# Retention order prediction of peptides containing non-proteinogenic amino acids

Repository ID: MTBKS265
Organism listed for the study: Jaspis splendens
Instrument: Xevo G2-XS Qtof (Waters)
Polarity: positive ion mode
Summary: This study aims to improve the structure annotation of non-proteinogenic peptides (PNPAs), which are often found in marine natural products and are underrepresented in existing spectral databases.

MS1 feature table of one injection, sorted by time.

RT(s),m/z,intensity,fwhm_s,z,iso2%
880,146.935,3.1e2,3,-,-
880,155.986,3.1e2,1,-,-
881,142.964,2.5e2,1,-,-
881,159.966,2.3e2,0,-,-
881,97.963,3.3e2,1,-,-
881,100.933,3.0e2,1,-,-
881,97.972,5.2e2,1,-,-
881,132.959,2.4e2,1,-,-
882,163.938,4.7e2,4,-,-
882,130.966,3.9e2,0,-,-
882,100.931,3.5e2,1,-,-
882,113.970,2.8e2,1,-,-
882,142.964,2.8e2,1,-,-
883,186.958,5.3e2,1,-,-
883,113.962,3.5e2,1,-,-
883,118.937,3.2e2,1,-,-
883,223.072,2.3e2,1,-,-
883,143.956,3.2e2,1,-,-
883,146.933,2.6e2,1,-,-
884,117.941,5.3e2,1,-,-
884,100.931,2.7e2,3,-,-
884,163.939,5.4e2,1,-,-
884,89.939,3.0e2,1,-,-
885,143.959,3.8e2,1,-,-
886,163.938,4.9e2,1,-,-
886,113.965,3.9e2,1,-,-
886,146.936,3.3e2,2,-,-
887,128.951,4.4e2,1,-,-
887,143.962,2.4e2,1,-,-
887,163.941,5.9e2,3,-,-
887,135.941,4.7e2,1,-,-
888,135.948,5.5e2,1,-,-
889,99.972,2.3e2,1,-,-
889,96.959,3.7e2,1,-,-
889,142.961,2.5e2,1,-,-
889,97.975,4.5e2,1,-,-
889,146.936,2.6e2,0,-,-
890,132.956,2.6e2,0,-,-
890,97.972,2.8e2,1,-,-
890,135.941,3.8e2,1,-,-
890,371.100,2.3e2,1,-,-
890,143.956,3.2e2,2,-,-
890,116.108,2.5e2,1,-,-
890,117.943,3.6e2,1,-,-
890,163.942,3.5e2,1,-,-
891,154.971,2.3e2,1,-,-
891,128.951,5.0e2,2,-,-
891,145.946,2.3e2,1,-,-
891,221.079,5.8e2,1,-,-
891,128.949,3.5e2,5,-,-
891,155.987,2.5e2,2,-,-
892,146.936,3.1e2,1,-,-
892,118.950,4.1e2,1,-,-
892,143.961,2.5e2,1,-,-
892,96.959,4.9e2,1,-,-
892,113.960,2.4e2,1,-,-
893,97.966,4.7e2,1,-,-
893,113.969,3.7e2,1,-,-
894,146.936,3.4e2,1,-,-
894,130.965,2.4e2,1,-,-
894,195.914,2.9e2,1,-,-
894,221.079,5.6e2,1,-,-
894,107.950,2.3e2,1,-,-
894,145.944,3.1e2,1,-,-
894,135.949,4.4e2,1,-,-
895,371.107,2.4e2,1,-,-
895,113.964,2.9e2,1,-,-
895,107.955,2.5e2,1,-,-
895,89.941,2.4e2,1,-,-
895,135.941,3.0e2,2,-,-
895,163.940,5.4e2,2,-,-
895,130.965,3.3e2,1,-,-
895,223.079,2.7e2,1,-,-
895,371.104,2.4e2,1,-,-
896,163.942,4.5e2,1,-,-
896,118.942,5.7e2,3,-,-
896,96.967,4.2e2,1,-,-
896,118.952,2.5e2,0,-,-
897,143.957,3.9e2,2,-,-
897,155.985,3.4e2,1,-,-
897,97.964,4.7e2,1,-,-
898,128.952,4.4e2,3,-,-
898,195.912,2.7e2,1,-,-
898,97.974,3.3e2,1,-,-
898,96.968,3.2e2,1,-,-
898,222.087,2.7e2,1,-,-
898,128.949,3.1e2,1,-,-
899,128.956,3.3e2,1,-,-
899,143.962,2.6e2,2,-,-
900,159.966,2.7e2,0,-,-
